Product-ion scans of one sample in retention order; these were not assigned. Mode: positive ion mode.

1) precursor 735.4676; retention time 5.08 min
Product m/z	int (%)
109.073	0.5
153.068	0.6
243.069	0.5
254.232	0.5
257.161	1.4
263.147	3.5
264.153	0.5
291.182	1.1
309.229	0.5
311.249	1.8
313.262	0.7
381.293	0.7
402.289	0.5
405.290	0.8
467.260	2.4
481.237	5.2
482.239	0.6
493.383	0.8
495.289	13.6
496.298	3.0
497.307	1.4
508.471	0.8
509.272	0.6
510.273	0.7
526.483	0.5
535.423	0.6
573.415	1.0
732.663	0.6
733.508	0.9
733.651	0.5
735.467	100.0

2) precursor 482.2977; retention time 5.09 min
Product m/z	int (%)
364.313	100.0
365.317	27.8
366.317	2.6
400.291	90.5
401.294	25.5
402.289	29.3
403.293	5.2
446.318	15.5
447.322	3.6
482.300	6.2

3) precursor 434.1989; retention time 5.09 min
Product m/z	int (%)
111.995	2.7
126.010	1.3
138.012	2.3
152.031	5.5
153.038	30.5
154.043	2.6
155.036	1.1
155.059	1.9
166.047	4.8
167.053	1.2
174.107	1.4
180.066	1.5
208.098	1.2
302.177	1.8
338.162	8.6
339.164	2.6
340.158	1.9
344.232	4.2
374.140	1.2
375.136	1.1
376.137	1.4
380.210	100.0
381.214	24.9
382.207	28.6
383.209	5.0
396.201	2.7
397.203	1.7
398.223	4.3
416.187	79.0
417.191	21.2
418.186	54.6
419.190	6.4
420.186	2.8
434.199	26.3

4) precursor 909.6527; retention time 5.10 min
Product m/z	int (%)
173.131	1.0
446.320	0.6
453.326	1.0
482.296	0.8
484.300	0.8
735.477	0.7
909.654	100.0

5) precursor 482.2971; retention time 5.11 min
Product m/z	int (%)
364.313	100.0
365.317	26.8
366.320	2.9
400.291	84.3
401.294	23.9
402.289	29.5
403.291	5.6
446.319	11.6
447.322	3.6
482.297	4.5

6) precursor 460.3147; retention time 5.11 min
Product m/z	int (%)
70.030	1.5
83.054	1.1
102.062	9.2
120.075	1.4
130.060	3.2
144.078	5.3
156.080	1.4
162.091	16.4
163.093	1.8
350.296	2.4
364.313	100.0
365.316	26.3
366.321	3.7
380.211	3.1
386.278	2.4
392.309	41.5
393.313	11.3
400.291	93.8
401.294	24.3
402.288	32.3
403.291	5.1
424.333	3.3
425.340	1.1
428.287	34.9
429.290	10.4
430.286	12.6
431.287	2.8
460.315	6.5

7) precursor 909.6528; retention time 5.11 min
Product m/z	int (%)
115.085	0.6
173.134	0.8
400.292	0.5
446.319	1.3
453.329	1.1
482.295	1.5
909.653	100.0

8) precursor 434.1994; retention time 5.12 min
Product m/z	int (%)
109.071	4.3
111.995	4.5
114.101	6.3
152.032	4.4
153.038	32.4
154.043	7.5
155.057	12.0
166.047	6.9
172.111	3.9
338.159	13.4
344.230	5.1
360.225	3.4
380.211	100.0
381.215	33.6
382.208	28.6
383.206	7.1
396.211	8.9
397.212	4.5
398.209	6.7
400.221	3.7
416.186	68.6
417.186	6.4
418.184	44.4
419.185	6.5
431.333	5.1
434.197	21.7

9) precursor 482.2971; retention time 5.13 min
Product m/z	int (%)
364.313	100.0
365.317	25.5
366.320	2.8
400.291	83.0
401.295	23.5
402.289	28.0
403.291	5.2
446.318	12.5
447.323	3.2
482.296	4.7

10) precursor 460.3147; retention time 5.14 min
Product m/z	int (%)
70.031	1.1
102.062	8.6
120.076	1.0
130.061	2.3
131.045	1.2
144.078	6.4
145.082	1.0
156.080	1.6
162.091	17.2
163.094	1.7
350.297	2.5
364.313	100.0
365.316	26.6
366.319	3.0
386.273	3.0
392.309	39.0
393.312	11.1
394.316	1.3
400.290	90.8
401.294	25.9
402.288	32.1
403.293	5.1
424.337	3.4
428.287	35.2
429.290	10.3
430.285	13.0
431.287	2.2
460.315	5.3

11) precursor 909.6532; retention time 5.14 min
Product m/z	int (%)
400.291	0.5
446.320	0.9
447.321	0.6
453.334	0.7
482.296	1.4
909.652	100.0

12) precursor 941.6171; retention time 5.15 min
Product m/z	int (%)
364.313	22.9
365.316	5.1
400.291	29.7
401.295	6.7
402.289	8.6
403.291	2.2
446.319	100.0
447.323	27.0
448.326	3.5
482.297	88.5
483.300	22.7
484.295	27.0
485.298	6.6

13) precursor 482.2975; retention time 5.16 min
Product m/z	int (%)
364.313	100.0
365.317	26.2
366.320	3.2
400.291	52.1
401.295	14.9
402.289	17.7
403.292	3.0
446.319	13.7
447.323	3.5
482.296	3.3

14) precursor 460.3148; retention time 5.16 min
Product m/z	int (%)
102.062	5.4
130.061	1.8
131.045	1.1
144.078	3.9
156.080	1.0
162.091	13.8
163.093	1.3
350.297	2.3
364.313	100.0
365.317	25.7
366.319	2.8
386.275	1.6
392.310	38.5
393.312	11.0
394.316	1.5
400.291	51.5
401.295	16.2
402.289	19.1
403.293	2.9
424.336	3.6
428.287	20.7
429.290	5.7
430.285	7.2
431.289	1.2
460.314	4.3

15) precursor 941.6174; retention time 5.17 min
Product m/z	int (%)
364.313	23.8
365.317	5.4
400.292	14.8
401.295	3.6
402.290	4.4
446.319	100.0
447.323	24.2
448.325	3.6
482.297	47.5
483.300	14.2
484.295	15.0
485.297	3.3

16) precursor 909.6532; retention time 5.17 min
Product m/z	int (%)
173.131	0.5
446.317	0.9
909.653	100.0

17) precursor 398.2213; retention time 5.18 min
Product m/z	int (%)
98.996	0.8
111.994	1.8
113.002	2.4
114.008	0.8
123.995	1.1
125.003	1.0
126.011	7.8
127.016	1.1
152.029	1.1
166.048	0.9
168.027	4.1
169.035	14.8
170.041	3.7
180.065	0.7
182.044	10.0
183.050	1.2
196.060	1.8
210.075	1.9
224.094	0.9
238.112	1.1
252.127	0.9
304.198	4.5
305.202	1.4
340.177	2.4
342.177	0.9
362.243	72.8
363.246	14.7
364.245	3.2
364.313	14.8
365.317	2.5
398.221	100.0

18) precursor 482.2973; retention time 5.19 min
Product m/z	int (%)
364.313	100.0
365.316	26.8
366.320	2.6
400.292	40.0
401.295	11.4
402.289	13.7
403.293	2.3
446.319	12.1
447.323	3.4
482.297	2.4

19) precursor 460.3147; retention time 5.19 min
Product m/z	int (%)
70.031	1.0
102.062	5.2
130.061	1.9
144.078	4.7
156.080	1.2
162.091	14.0
163.094	1.1
350.296	2.7
364.313	100.0
365.317	25.8
366.320	2.8
386.275	1.3
392.309	40.7
393.312	10.2
394.317	1.2
400.291	50.5
401.294	14.1
402.289	16.7
403.292	3.0
424.337	2.4
428.287	20.0
429.290	5.8
430.285	7.0
460.314	4.4

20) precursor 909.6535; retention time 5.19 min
Product m/z	int (%)
173.133	0.6
446.319	1.1
909.652	100.0

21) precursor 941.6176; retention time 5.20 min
Product m/z	int (%)
364.313	22.4
365.317	5.4
400.291	18.2
401.294	4.7
402.289	5.6
403.293	1.1
446.319	100.0
447.323	25.5
448.325	3.7
482.297	60.4
483.301	16.8
484.295	18.1
485.297	4.4

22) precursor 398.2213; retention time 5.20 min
Product m/z	int (%)
95.055	1.0
109.071	1.0
111.995	2.2
113.002	2.2
126.011	10.9
127.015	1.2
128.010	0.8
138.011	1.1
152.030	1.5
166.047	1.7
168.027	3.7
169.034	15.2
170.040	3.1
182.044	9.4
190.103	0.8
196.062	1.0
210.075	1.3
224.095	0.8
236.096	0.8
238.109	1.5
252.128	1.3
304.199	4.0
305.199	1.0
340.176	1.7
341.179	0.8
342.171	1.5
362.243	76.5
363.246	21.9
364.243	3.9
364.313	20.9
365.243	1.1
365.319	4.0
398.221	100.0

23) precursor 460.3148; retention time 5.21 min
Product m/z	int (%)
70.031	1.3
102.062	6.4
130.061	1.9
131.045	1.0
143.070	1.3
144.078	4.5
156.080	1.6
162.091	13.4
350.297	2.3
364.313	100.0
365.317	26.8
366.320	2.7
386.275	1.6
392.309	39.0
393.312	10.4
394.316	1.3
400.291	48.4
401.295	13.8
402.289	17.5
403.293	3.0
424.336	3.0
428.287	17.8
429.290	5.0
430.285	6.6
431.288	1.0
460.315	3.9

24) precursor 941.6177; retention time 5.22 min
Product m/z	int (%)
364.314	24.1
365.316	5.0
400.292	11.6
401.295	2.8
402.291	3.4
446.320	100.0
447.323	25.9
448.326	3.9
482.297	41.9
483.301	11.4
484.295	13.7
485.298	2.9

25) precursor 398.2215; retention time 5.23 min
Product m/z	int (%)
69.036	1.0
111.993	2.0
113.002	1.7
125.003	0.8
126.011	8.9
127.015	0.9
140.030	0.8
166.046	1.4
168.027	4.1
169.035	14.2
170.040	2.9
171.029	0.9
182.043	9.5
183.048	1.5
194.081	1.0
196.060	1.4
210.075	1.6
224.093	1.3
238.110	1.5
252.126	1.1
264.127	0.9
304.199	4.7
305.200	1.0
340.177	2.1
342.177	0.9
362.243	79.6
363.247	16.8
364.243	4.3
364.313	16.0
365.317	2.7
398.221	100.0

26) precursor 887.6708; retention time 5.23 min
Product m/z	int (%)
99.048	3.5
101.068	3.2
115.085	61.8
117.064	23.9
159.116	3.3
163.056	3.2
165.105	4.8
173.133	100.0
174.138	12.9
175.112	9.1
195.083	4.4
231.181	12.2
233.162	5.2
351.136	3.1
364.319	9.3
365.318	3.4
400.291	4.0
425.206	9.7
425.297	3.2
427.224	6.0
429.293	3.0
431.297	3.3
446.317	33.6
447.323	9.0
482.298	14.1
483.297	3.6
484.295	4.1
609.278	5.4
610.270	4.1
611.289	7.3
612.289	6.7
767.483	4.8
883.542	11.5
884.548	30.7
885.549	14.2
885.749	3.2

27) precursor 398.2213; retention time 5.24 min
Product m/z	int (%)
81.035	0.5
100.046	0.7
111.994	1.9
113.001	1.7
125.003	0.9
126.011	7.8
127.016	0.9
140.028	1.1
151.035	0.6
152.029	1.4
166.047	1.8
168.026	4.0
169.035	13.4
170.041	3.5
171.033	1.0
180.066	1.3
182.044	7.8
183.047	1.9
196.060	1.5
210.077	1.3
224.095	1.5
238.111	1.2
252.127	1.1
294.178	0.7
304.199	4.7
305.203	1.0
306.184	0.9
320.197	0.5
340.177	2.8
341.180	0.6
362.243	47.8
363.245	13.9
364.244	1.6
364.312	9.9
365.316	2.2
398.221	100.0

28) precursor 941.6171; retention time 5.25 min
Product m/z	int (%)
364.313	24.4
365.317	5.2
400.293	2.8
446.319	100.0
447.323	27.2
448.328	3.2
482.298	25.0
483.300	7.8
484.294	8.3
485.299	2.1

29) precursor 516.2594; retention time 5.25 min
Product m/z	int (%)
362.298	1.3
398.276	56.4
399.278	12.5
400.274	17.0
401.276	3.1
434.254	100.0
435.256	29.9
436.251	59.7
437.254	11.2
438.250	4.5
480.281	9.6
481.283	2.6
482.276	2.4
516.258	9.2

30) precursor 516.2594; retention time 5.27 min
Product m/z	int (%)
362.296	1.2
398.276	58.2
399.280	14.4
400.273	17.3
401.276	3.0
434.254	100.0
435.257	26.1
436.251	64.1
437.255	11.3
438.249	5.4
480.283	8.3
481.284	2.7
482.280	2.5
516.259	8.6

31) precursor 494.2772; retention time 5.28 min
Product m/z	int (%)
102.062	7.6
109.074	1.2
120.074	1.9
130.061	3.0
131.044	2.0
143.070	1.0
144.078	5.9
156.082	1.3
162.091	22.3
163.094	1.3
237.062	1.3
362.295	1.6
384.263	1.1
398.276	55.7
399.279	13.7
400.273	17.6
401.280	2.5
420.238	4.6
422.235	3.4
426.272	20.7
427.273	4.8
428.272	5.9
434.254	100.0
435.257	24.1
436.252	62.8
437.254	10.9
438.252	5.4
462.249	44.0
463.253	11.8
464.247	26.4
465.248	4.7
466.245	2.6
494.275	6.9

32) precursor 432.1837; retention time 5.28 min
Product m/z	int (%)
111.993	1.3
113.002	1.1
126.011	8.1
168.027	3.9
169.035	15.3
170.040	3.1
182.044	6.2
183.048	1.0
196.059	1.5
210.078	1.0
338.161	5.4
339.161	1.1
340.159	1.5
360.227	5.2
361.230	1.8
396.206	100.0
397.209	28.6
398.204	33.3
399.205	5.3
432.184	62.7

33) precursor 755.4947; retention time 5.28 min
Product m/z	int (%)
185.021	4.5
201.019	4.3
285.231	5.5
301.079	5.8
309.233	3.7
311.247	7.7
315.093	7.5
373.106	5.1
413.209	15.3
414.212	3.9
453.203	4.6
461.356	12.9
469.274	35.3
470.277	7.9
485.237	6.7
509.271	3.5
527.281	7.0
541.295	49.0
542.300	9.3
555.315	5.8
583.344	7.7
584.351	3.8
597.359	11.2
611.375	6.1
639.408	12.7
640.413	4.3
669.417	8.2
670.424	3.8
681.421	91.8
682.422	34.4
683.427	9.9
737.484	19.0
738.490	9.6
752.509	3.9
753.486	3.7
755.494	100.0

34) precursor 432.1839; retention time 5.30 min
Product m/z	int (%)
111.994	1.7
113.002	1.2
126.011	7.0
127.018	1.1
168.027	3.5
169.034	13.0
170.039	2.4
182.044	6.3
183.049	1.1
196.061	1.1
210.077	1.1
338.162	5.0
339.164	1.3
340.160	1.7
360.228	6.5
361.235	1.5
396.206	100.0
397.210	26.4
398.203	35.1
399.207	5.2
432.183	66.3

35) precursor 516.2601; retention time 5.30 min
Product m/z	int (%)
362.297	3.9
369.231	1.6
398.275	72.6
399.279	18.5
400.275	20.4
401.280	2.9
434.253	100.0
435.257	26.9
436.251	64.6
437.254	11.9
438.250	4.9
443.308	1.9
444.305	1.4
480.281	10.4
481.284	3.4
482.281	2.7
516.258	7.5

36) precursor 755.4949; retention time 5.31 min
Product m/z	int (%)
185.022	2.9
201.020	2.3
251.185	2.2
285.236	2.3
301.080	4.9
311.248	7.8
315.093	3.7
373.103	5.4
413.207	7.7
414.212	2.9
441.206	2.1
443.183	2.2
453.207	5.6
461.355	5.6
469.274	18.6
470.278	4.8
485.231	4.4
507.359	2.2
509.265	3.7
527.281	5.0
541.296	20.4
542.301	7.2
543.300	2.0
583.340	4.0
597.360	5.3
611.380	5.5
639.408	7.9
640.408	3.3
669.421	4.7
681.420	100.0
682.423	38.2
683.428	9.8
737.485	13.4
738.489	5.2
753.474	5.7
755.494	59.5

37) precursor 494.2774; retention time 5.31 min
Product m/z	int (%)
93.040	1.4
95.055	3.8
102.062	10.1
109.074	1.6
120.074	1.5
121.075	2.7
130.061	3.2
131.044	2.4
135.092	1.8
144.078	5.7
162.091	22.8
163.094	2.0
362.296	3.6
384.264	2.5
398.276	72.5
399.279	19.6
400.274	24.0
401.275	4.6
420.235	2.1
422.230	1.8
426.273	29.2
427.276	6.9
428.269	5.9
429.271	2.3
434.254	100.0
435.257	31.3
436.251	63.2
437.255	10.8
438.248	4.9
458.301	2.0
462.249	39.9
463.251	10.7
464.246	22.6
465.251	5.7
466.243	2.5
494.275	6.8

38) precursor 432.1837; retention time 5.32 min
Product m/z	int (%)
111.994	1.3
113.002	1.1
126.011	8.0
166.047	1.1
168.027	3.7
169.035	12.5
170.040	2.3
182.044	6.5
183.049	1.7
196.061	1.3
338.161	4.1
340.158	1.6
360.228	5.2
361.231	1.5
396.205	100.0
397.209	27.3
398.203	32.4
399.206	5.6
432.183	57.4

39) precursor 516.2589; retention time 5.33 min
Product m/z	int (%)
362.298	4.5
363.300	1.3
369.232	1.9
398.275	77.4
399.279	19.2
400.273	22.1
401.277	3.5
434.254	100.0
435.256	26.7
436.251	63.6
437.255	12.6
438.250	6.0
443.307	1.5
444.305	1.3
480.281	9.6
481.286	2.7
482.281	3.3
516.260	8.8

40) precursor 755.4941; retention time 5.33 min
Product m/z	int (%)
185.022	3.4
201.019	5.0
251.187	3.1
301.078	4.9
311.247	12.2
315.092	5.6
373.106	7.1
377.264	3.1
385.175	3.1
413.209	13.3
453.202	6.3
461.357	5.9
469.274	22.4
470.279	5.0
485.229	3.6
507.362	3.2
509.268	4.3
527.284	4.2
541.295	26.4
542.302	7.6
555.315	3.2
569.331	6.4
583.346	4.6
597.361	6.3
611.378	7.2
639.411	7.8
640.416	3.7
669.417	6.4
681.420	100.0
682.424	39.6
683.431	11.2
737.485	14.2
738.488	8.9
752.494	3.0
753.480	11.1
755.493	80.9

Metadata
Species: Moorena bouillonii
Acquired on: impact HD
This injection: material: cyanobacterial biomass; shrimp association: shrimp; extract: dichloromethane-methanol (2:1); setting: Solomon Islands
Title: Moorena bouillonii extracts
Keywords: Cyanobacterium, Moorena bouillonii
